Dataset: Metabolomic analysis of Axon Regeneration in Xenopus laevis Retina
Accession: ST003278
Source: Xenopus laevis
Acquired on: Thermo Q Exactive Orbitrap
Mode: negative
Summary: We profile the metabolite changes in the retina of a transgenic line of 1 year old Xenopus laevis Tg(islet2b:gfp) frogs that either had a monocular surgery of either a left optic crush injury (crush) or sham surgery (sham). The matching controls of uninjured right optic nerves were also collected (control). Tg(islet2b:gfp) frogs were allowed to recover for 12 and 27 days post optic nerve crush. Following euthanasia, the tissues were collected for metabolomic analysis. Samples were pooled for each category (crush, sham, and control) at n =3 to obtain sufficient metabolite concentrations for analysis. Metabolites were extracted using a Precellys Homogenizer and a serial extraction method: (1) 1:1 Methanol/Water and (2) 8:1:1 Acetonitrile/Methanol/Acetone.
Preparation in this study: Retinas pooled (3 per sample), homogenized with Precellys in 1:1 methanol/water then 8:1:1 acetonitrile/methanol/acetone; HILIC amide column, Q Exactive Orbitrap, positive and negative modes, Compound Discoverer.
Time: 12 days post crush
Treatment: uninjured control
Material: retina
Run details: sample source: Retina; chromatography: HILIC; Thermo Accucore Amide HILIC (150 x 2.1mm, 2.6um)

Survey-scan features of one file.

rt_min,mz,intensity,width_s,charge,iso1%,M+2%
3.22,210.0710,8.0e3,23,-,-,-
3.22,216.8767,7.9e3,6,-,-,-
3.22,252.0143,7.2e3,12,-,-,-
3.22,247.1281,7.0e3,8,-,-,-
3.22,405.2048,6.9e3,16,-,-,-
3.22,129.0547,6.2e3,7,-,-,-
3.22,163.9073,5.7e3,18,-,-,-
3.22,143.8642,5.5e3,7,-,-,-
3.22,226.9782,5.3e3,21,-,-,-
3.22,258.8192,5.1e3,7,-,-,-
3.22,211.8055,5.1e3,9,-,-,-
3.22,243.7956,5.0e3,12,-,-,-
3.22,237.0993,4.8e3,26,-,-,-
3.22,142.9089,4.6e3,16,-,-,-
3.22,471.7099,4.5e3,7,-,-,-
3.22,94.0035,4.2e3,13,-,-,-
3.22,183.9197,3.9e3,17,-,-,-
3.22,269.7461,3.6e3,39,-,-,-
3.22,266.0704,3.5e3,10,-,-,-
3.24,178.8798,7.3e4,13,-,-,-
3.24,257.8193,5.2e4,6,-,-,-
3.24,224.8034,3.0e4,13,-,-,-
3.24,439.6846,2.6e4,7,-,-,-
3.24,441.6816,2.3e4,7,-,-,-
3.24,443.6787,1.8e4,4,-,-,-
3.24,437.6878,1.2e4,8,-,-,-
3.24,135.0748,1.1e4,9,-,-,-
3.24,257.0467,6.7e3,5,-,-,-
3.24,91.8757,4.0e3,8,-,-,-
3.26,112.9867,1.2e4,9,-,-,-
3.27,199.7992,5.6e3,6,-,-,-
3.27,118.9914,5.1e3,21,-,-,-
3.29,156.0559,2.7e4,4,-,-,-
3.29,112.9873,5.9e3,8,-,-,-
3.29,211.0584,3.8e3,7,-,-,-
3.36,159.8686,5.6e4,6,-,-,-
3.36,180.8990,4.8e4,13,-,-,-
3.36,142.8957,4.2e4,7,-,-,-
3.36,170.8702,4.0e4,13,-,-,-
3.36,180.9725,3.5e4,5,-,-,-
3.36,135.9700,3.3e4,5,-,-,-
3.36,102.9557,2.5e4,4,-,-,-
3.36,248.9606,2.1e4,6,-,-,-
3.36,179.9022,2.0e4,5,-,-,-
3.36,197.8121,1.6e4,20,-,-,-
3.36,182.8962,1.5e4,13,-,-,-
3.36,316.9482,1.4e4,5,-,-,-
3.36,159.8444,1.0e4,4,-,-,-
3.36,257.0468,8.3e3,14,-,-,-
3.36,157.8623,6.9e3,12,-,-,-
3.36,188.8608,6.5e3,13,-,-,-
3.36,384.9359,6.1e3,15,-,-,-
3.36,170.9435,6.0e3,8,-,-,-
3.36,160.8380,5.6e3,7,-,-,-
3.36,179.8412,5.2e3,8,-,-,-
3.36,238.9316,3.3e3,8,-,-,-
3.36,146.9651,3.3e3,5,-,-,-
3.38,156.0559,2.9e4,5,-,-,-
3.38,185.8652,1.2e4,16,-,-,-
3.38,136.9088,1.1e4,10,-,-,-
3.38,126.8800,7.5e3,13,-,-,-
3.38,203.8440,6.9e3,14,-,-,-
3.38,264.9347,4.5e3,15,-,-,-
3.38,164.1015,3.8e3,24,-,-,-
3.38,230.7662,3.6e3,6,-,-,-
3.38,296.9977,3.5e3,9,-,-,-
3.40,172.0272,7.1e3,18,-,-,-
3.40,161.8645,3.5e3,8,-,-,-
3.40,224.9989,3.2e3,7,-,-,-
3.41,142.8957,4.9e4,7,-,-,-
3.41,419.2205,5.6e3,12,-,-,-
3.41,265.7502,4.7e3,7,-,-,-
3.41,423.2230,3.2e3,19,-,-,-
3.41,92.9736,3.2e3,16,-,-,-
3.43,118.0135,2.3e4,12,-,-,-
3.43,102.9556,2.0e4,6,-,-,-
3.43,89.0232,7.8e3,20,-,-,-
3.43,84.9571,3.8e3,7,-,-,-
3.45,159.8686,7.2e4,9,-,-,-
3.45,307.9610,6.5e4,12,-,-,-
3.45,186.0014,6.0e4,12,-,-,-
3.45,255.8222,5.8e4,13,-,-,-
3.45,189.9311,5.4e4,13,-,-,-
3.45,158.8459,4.9e4,9,-,-,-
3.45,155.9697,4.3e4,12,-,-,-
3.45,156.0559,4.2e4,7,-,-,-
3.45,135.9700,4.0e4,9,-,-,-
3.45,176.8167,3.5e4,12,-,-,-
3.45,392.1927,2.4e4,9,-,-,-
3.45,383.1575,2.3e4,13,-,-,-
3.45,132.8641,2.2e4,12,-,-,-
3.45,135.0038,2.0e4,12,-,-,-
3.45,219.0905,2.0e4,10,-,-,-
3.45,112.9822,1.7e4,6,-,-,-
3.45,132.8695,1.7e4,14,-,-,-
3.45,195.8057,1.6e4,5,-,-,-
3.45,214.8796,1.3e4,12,-,-,-
3.45,180.8117,1.1e4,12,-,-,-
3.45,433.2361,9.9e3,8,-,-,-
3.45,423.2075,8.9e3,9,-,-,-
3.45,199.7996,8.3e3,12,-,-,-
3.45,208.0592,7.6e3,10,-,-,-
3.45,174.9554,7.4e3,10,-,-,-
3.45,789.3942,6.7e3,12,-,-,-
3.45,171.8311,6.1e3,7,-,-,-
3.45,84.0078,6.0e3,4,-,-,-
3.45,260.1043,5.4e3,10,-,-,-
3.45,87.7126,5.1e3,14,-,-,-
3.45,258.0555,4.8e3,10,-,-,-
3.45,211.0584,4.8e3,5,-,-,-
3.45,163.8462,4.6e3,6,-,-,-
3.45,387.2308,4.6e3,15,-,-,-
3.45,311.9559,4.3e3,6,-,-,-
3.45,312.1724,3.2e3,17,-,-,-
3.47,172.0838,7.2e4,10,-,-,-
3.47,68.9944,5.3e4,5,-,-,-
3.47,128.9320,2.1e4,39,-,-,-
3.47,172.0647,1.2e4,7,-,-,-
3.47,172.1088,9.1e3,13,-,-,-
3.47,75.0075,4.8e3,14,-,-,-
3.47,285.9089,4.3e3,6,-,-,-
3.47,201.8213,3.0e3,6,-,-,-
3.48,139.0010,4.2e4,12,-,-,-
3.48,105.9593,2.2e4,25,-,-,-
3.48,197.8026,2.1e4,18,-,-,-
3.48,157.9668,1.4e4,12,-,-,-
3.48,172.1479,9.3e3,8,-,-,-
3.48,288.0877,6.3e3,13,-,-,-
3.48,87.7174,4.9e3,3,-,-,-
3.48,228.7986,4.6e3,12,-,-,-
3.48,267.9532,3.6e3,5,-,-,-
3.48,310.9620,3.5e3,10,-,-,-
3.48,112.9724,2.9e3,12,-,-,-
3.50,107.9927,6.1e4,18,-,-,-
3.50,128.9586,6.1e4,12,-,-,-
3.50,161.8416,3.3e4,7,-,-,-
3.50,172.8672,2.9e4,13,-,-,-
3.50,219.8552,2.2e4,4,-,-,-
3.50,259.8164,2.1e4,13,-,-,-
3.50,221.8523,1.9e4,4,-,-,-
3.50,129.9749,1.9e4,4,-,-,-
3.50,91.0047,1.8e4,7,-,-,-
3.50,107.9847,1.5e4,16,-,-,-
3.50,172.0939,1.3e4,6,-,-,-
3.50,91.0259,1.1e4,7,-,-,-
3.50,130.9557,9.9e3,9,-,-,-
3.50,90.9952,9.7e3,13,-,-,-
3.50,196.9466,8.5e3,14,-,-,-
3.50,197.8150,6.0e3,10,-,-,-
3.50,265.8512,5.5e3,12,-,-,-
3.50,197.9225,4.8e3,10,-,-,-
3.50,112.9963,3.8e3,26,-,-,-
3.59,142.8957,3.7e4,6,-,-,-
3.62,187.8607,5.5e4,10,-,-,-
3.62,178.9766,5.2e4,44,-,-,-
3.64,248.9606,4.4e4,6,-,-,-
3.64,187.1063,3.5e4,4,-,-,-
3.64,270.0654,3.5e4,7,-,-,-
3.64,185.8651,2.9e4,6,-,-,-
3.64,129.9748,2.4e4,7,-,-,-
3.64,145.9409,2.2e4,6,-,-,-
3.64,219.0905,2.1e4,6,-,-,-
3.64,195.8159,2.1e4,5,-,-,-
3.64,138.0046,2.0e4,7,-,-,-
3.64,181.8992,1.9e4,7,-,-,-
3.64,134.8601,1.7e4,6,-,-,-
3.64,172.0639,1.7e4,9,-,-,-
3.64,172.0933,1.6e4,14,-,-,-
3.64,126.8800,1.6e4,7,-,-,-
3.64,225.8970,1.6e4,19,-,-,-
3.64,172.1095,1.4e4,8,-,-,-
3.64,140.9118,1.3e4,10,-,-,-
3.64,469.7129,1.2e4,9,-,-,-
3.64,195.8047,1.2e4,9,-,-,-
3.64,179.8412,1.2e4,6,-,-,-
3.64,180.8130,1.2e4,9,-,-,-
3.64,238.9316,1.2e4,7,-,-,-
3.64,236.0807,1.1e4,8,-,-,-
3.64,210.8235,1.0e4,8,-,-,-
3.64,213.8026,1.0e4,9,-,-,-
3.64,192.0509,9.7e3,7,-,-,-
3.64,119.9928,9.5e3,10,-,-,-
3.64,170.9435,9.1e3,19,-,-,-
3.64,471.7099,8.9e3,13,-,-,-
3.64,115.0026,8.8e3,12,-,-,-
3.64,197.8893,8.6e3,8,-,-,-
3.64,194.9237,8.5e3,8,-,-,-
3.64,258.8192,8.2e3,6,-,-,-
3.64,308.1715,8.0e3,10,-,-,-
3.64,238.8582,8.0e3,19,-,-,-
3.64,227.8942,7.9e3,8,-,-,-
3.64,158.0715,7.7e3,27,-,-,-
3.64,144.0558,7.5e3,7,-,-,-
3.64,172.0979,7.4e3,10,-,-,-
3.64,285.9087,7.4e3,7,-,-,-
3.64,206.7891,6.3e3,9,-,-,-
3.64,243.7956,6.0e3,6,-,-,-
3.64,326.1881,5.8e3,9,-,-,-
3.64,190.0037,5.2e3,8,-,-,-
3.64,161.8644,3.9e3,15,-,-,-
3.66,336.0781,7.2e4,6,1,12,-
3.66,139.0010,6.0e4,7,-,-,-
3.66,105.0182,5.6e4,6,-,-,-
3.66,168.9886,5.6e4,65,-,-,-
3.66,235.9259,5.4e4,29,-,-,-
3.66,176.8167,5.2e4,7,-,-,-
3.66,142.8957,4.9e4,6,-,-,-
3.66,206.0125,4.4e4,9,-,-,-
3.66,228.9939,3.5e4,25,-,-,-
3.66,262.9762,3.4e4,45,-,-,-
3.66,164.0040,3.1e4,8,-,-,-
3.66,294.9823,3.1e4,87,-,-,-
3.66,418.0812,3.1e4,9,1,25,-
3.66,246.8051,3.1e4,8,-,-,-
3.66,118.0036,3.0e4,8,-,-,-
3.66,226.8013,2.7e4,6,-,-,-
3.66,218.8169,2.5e4,7,-,-,-
3.66,352.0729,2.5e4,6,-,-,-
3.66,312.9731,2.4e4,55,-,-,-
3.66,594.3225,2.4e4,7,1,49,-
3.66,277.1308,2.4e4,6,-,-,-
3.66,146.9074,2.3e4,6,-,-,-
3.66,243.7552,2.3e4,6,-,-,-
3.66,220.8140,2.2e4,8,-,-,-
3.66,110.9989,2.1e4,12,-,-,-
3.66,239.7602,1.9e4,7,-,-,-
3.66,121.0033,1.9e4,8,-,-,-
3.66,498.2800,1.8e4,4,-,-,-
3.66,368.0843,1.6e4,7,-,-,-
3.66,436.0716,1.6e4,7,-,-,-
3.66,438.2437,1.4e4,9,-,-,-
3.66,130.9557,1.2e4,7,-,-,-
3.66,180.9887,1.2e4,80,-,-,-
3.66,248.8026,1.1e4,8,-,-,-
3.66,432.0966,1.1e4,6,-,-,-
3.66,486.0687,1.0e4,8,-,-,-
3.66,445.6756,1.0e4,7,-,-,-
3.66,181.8600,1.0e4,6,-,-,-
3.66,518.0746,1.0e4,8,-,-,-
3.66,117.0195,9.6e3,7,-,-,-
3.66,148.9056,8.8e3,12,-,-,-
3.66,248.9732,8.2e3,12,-,-,-
3.66,224.9826,8.2e3,8,-,-,-
3.66,171.8311,7.1e3,17,-,-,-
3.66,156.8726,6.6e3,12,-,-,-
3.66,231.8181,6.2e3,17,-,-,-
3.66,75.0075,5.3e3,9,-,-,-
3.66,245.7927,5.2e3,10,-,-,-
3.66,308.9818,3.7e3,15,-,-,-
3.66,167.9003,3.1e3,15,-,-,-
3.68,125.8981,6.8e4,8,1,14,49
3.68,135.9700,6.8e4,6,-,-,-
3.68,180.9725,6.6e4,6,-,-,-
3.68,232.1090,6.5e4,6,-,-,-
3.68,144.9909,6.5e4,6,-,-,-
3.68,178.8148,6.5e4,7,-,-,-
3.68,345.1836,6.4e4,6,-,-,-
3.68,260.1406,5.8e4,6,1,17,-
3.68,172.8672,5.5e4,6,-,-,-
3.68,224.8034,5.4e4,6,-,-,-
3.68,328.1282,4.8e4,6,1,16,-
3.68,246.1248,4.7e4,6,-,-,-
3.68,309.9585,4.7e4,6,-,-,-
3.68,298.0966,4.6e4,6,1,16,75
3.68,441.6815,4.5e4,5,-,-,-
3.68,222.0801,4.5e4,7,1,14,39
3.68,439.6846,4.5e4,5,-,-,-
3.68,118.0135,4.3e4,5,-,-,-
3.68,259.8164,4.2e4,6,-,-,-
3.68,146.9377,4.2e4,7,-,-,-
3.68,209.8334,4.2e4,6,-,-,-
3.68,105.9593,4.1e4,8,-,-,-
3.68,250.1117,4.0e4,10,1,19,44
3.68,344.9792,4.0e4,189,-,-,-
3.68,197.8027,3.9e4,6,-,-,-
3.68,236.0959,3.6e4,9,-,-,-
3.68,231.0709,3.6e4,6,-,-,-
3.68,126.9348,3.5e4,19,-,-,-
3.68,293.0895,3.3e4,6,-,-,-
3.68,219.8551,3.2e4,5,-,-,-
3.68,153.9913,3.2e4,10,-,-,-
3.68,102.9557,3.1e4,6,-,-,-
3.68,241.7577,3.0e4,6,-,-,-
3.68,443.6787,3.0e4,6,-,-,-
3.68,182.8961,2.9e4,6,-,-,-
3.68,284.0811,2.9e4,6,-,-,-
3.68,159.8444,2.7e4,5,-,-,-
3.68,300.0314,2.7e4,5,-,-,-
3.68,321.1029,2.7e4,5,-,-,-
3.68,169.8733,2.6e4,6,-,-,-
3.68,171.8702,2.5e4,6,-,-,-
3.68,128.9319,2.5e4,20,-,-,-
3.68,231.9316,2.4e4,7,-,-,-
3.68,148.9489,2.4e4,8,-,-,-
3.68,214.8796,2.4e4,7,-,-,-
3.68,287.0784,2.3e4,5,-,-,-
3.68,316.9481,2.1e4,7,-,-,-
3.68,314.1125,2.1e4,8,-,-,-
3.68,249.0993,2.1e4,6,-,-,-
3.68,157.9667,2.1e4,9,-,-,-
3.68,204.9437,2.1e4,5,-,-,-
3.68,209.0613,2.1e4,9,-,-,-
3.68,263.1152,2.0e4,7,-,-,-
3.68,437.6877,1.9e4,6,-,-,-
3.68,118.9297,1.8e4,9,-,-,-
3.68,238.0930,1.8e4,5,-,-,-
3.68,202.8021,1.7e4,7,-,-,-
3.68,107.9847,1.7e4,5,-,-,-
3.68,287.1517,1.7e4,5,-,-,-
3.68,318.0874,1.6e4,7,-,-,-
3.68,88.0027,1.6e4,10,-,-,-
3.68,423.2074,1.5e4,5,-,-,-
3.68,180.8116,1.5e4,5,-,-,-
3.68,408.1793,1.4e4,6,-,-,-
3.68,188.9327,1.4e4,6,-,-,-
3.68,222.8296,1.4e4,7,-,-,-
3.68,258.9161,1.4e4,8,-,-,-
3.68,224.8266,1.3e4,7,-,-,-
3.68,152.9246,1.3e4,10,-,-,-
3.68,177.8442,1.3e4,7,-,-,-
3.68,254.0123,1.3e4,7,-,-,-
3.68,302.0286,1.3e4,5,-,-,-
3.68,135.0748,1.3e4,7,-,-,-
3.68,229.7909,1.3e4,7,-,-,-
3.68,433.2362,1.2e4,9,-,-,-
3.68,789.4163,1.2e4,9,-,-,-
3.68,222.8111,1.2e4,4,-,-,-
3.68,159.8779,1.2e4,7,-,-,-
3.68,104.9527,1.2e4,10,-,-,-
3.68,141.8671,1.2e4,8,-,-,-
3.68,119.9459,1.2e4,8,-,-,-
3.68,157.8623,1.2e4,6,-,-,-
3.68,188.8608,1.2e4,8,-,-,-
3.68,265.8511,1.1e4,7,-,-,-
3.68,257.0466,1.1e4,7,-,-,-
3.68,272.0624,1.1e4,7,-,-,-
3.68,264.1356,1.1e4,7,-,-,-
3.68,208.8265,1.1e4,8,-,-,-
3.68,211.8055,1.0e4,5,-,-,-
3.68,231.8292,1.0e4,8,-,-,-
3.68,467.7159,1.0e4,8,-,-,-
3.68,335.9986,9.8e3,8,-,-,-
3.68,309.0666,9.8e3,9,-,-,-
3.68,266.0704,9.5e3,4,-,-,-
3.68,161.8491,9.5e3,7,-,-,-
3.68,233.8272,9.3e3,12,-,-,-
3.68,245.9473,9.2e3,8,-,-,-
3.68,116.9275,9.1e3,12,-,-,-
3.68,182.0219,8.8e3,8,-,-,-
3.68,135.9119,8.7e3,7,-,-,-
3.68,109.9817,8.6e3,10,-,-,-
3.68,131.0353,8.6e3,10,-,-,-
3.68,248.8871,8.0e3,9,-,-,-
3.68,267.8482,8.0e3,6,-,-,-
3.68,196.9465,7.9e3,4,-,-,-
3.68,163.8462,7.9e3,8,-,-,-
3.68,214.8327,7.9e3,6,-,-,-
3.68,174.8642,7.8e3,6,-,-,-
3.68,252.0143,7.3e3,8,-,-,-
3.68,131.0340,7.2e3,6,-,-,-
3.68,182.8995,7.2e3,19,-,-,-
3.68,468.0780,7.2e3,8,-,-,-
3.68,159.8660,7.0e3,9,-,-,-
3.68,91.8757,7.0e3,12,-,-,-
3.68,245.7523,6.9e3,6,-,-,-
3.68,161.8750,6.8e3,6,-,-,-
3.68,87.7152,6.6e3,14,-,-,-
3.68,143.8642,6.5e3,10,-,-,-
3.68,90.0086,6.2e3,10,-,-,-
3.68,87.7130,6.2e3,9,-,-,-
3.68,273.8274,6.1e3,6,-,-,-
3.68,240.8553,6.1e3,7,-,-,-
3.68,419.2207,5.9e3,9,-,-,-
3.68,130.9290,5.4e3,8,-,-,-
3.68,140.9851,5.2e3,13,-,-,-
3.68,173.8282,5.0e3,12,-,-,-
3.68,337.9958,4.8e3,8,-,-,-
3.68,183.9196,4.8e3,9,-,-,-
3.68,164.1015,4.5e3,13,-,-,-
3.69,112.9824,1.5e4,25,-,-,-
3.69,128.8771,1.0e4,8,-,-,-
3.69,138.0187,9.2e3,8,-,-,-
3.69,194.9148,5.3e3,9,-,-,-
3.69,232.7634,4.6e3,16,-,-,-
3.71,68.9944,5.0e4,20,-,-,-
3.71,141.8930,6.4e3,10,-,-,-
3.71,160.9944,3.3e3,12,-,-,-
3.73,84.9894,6.4e3,20,-,-,-
3.76,230.9860,4.6e3,30,-,-,-
3.76,118.9914,4.5e3,28,-,-,-
3.78,196.8109,4.9e4,5,-,-,-
3.80,180.9724,4.3e4,5,-,-,-
3.80,105.0181,3.5e4,8,-,-,-
3.80,196.9465,7.3e3,7,-,-,-
3.80,134.8597,5.5e3,5,-,-,-
3.80,264.9347,5.0e3,10,-,-,-
3.82,171.8308,6.1e3,15,-,-,-
3.82,87.7148,6.1e3,13,-,-,-
3.83,135.9700,3.8e4,9,-,-,-
3.83,102.9557,2.7e4,7,-,-,-
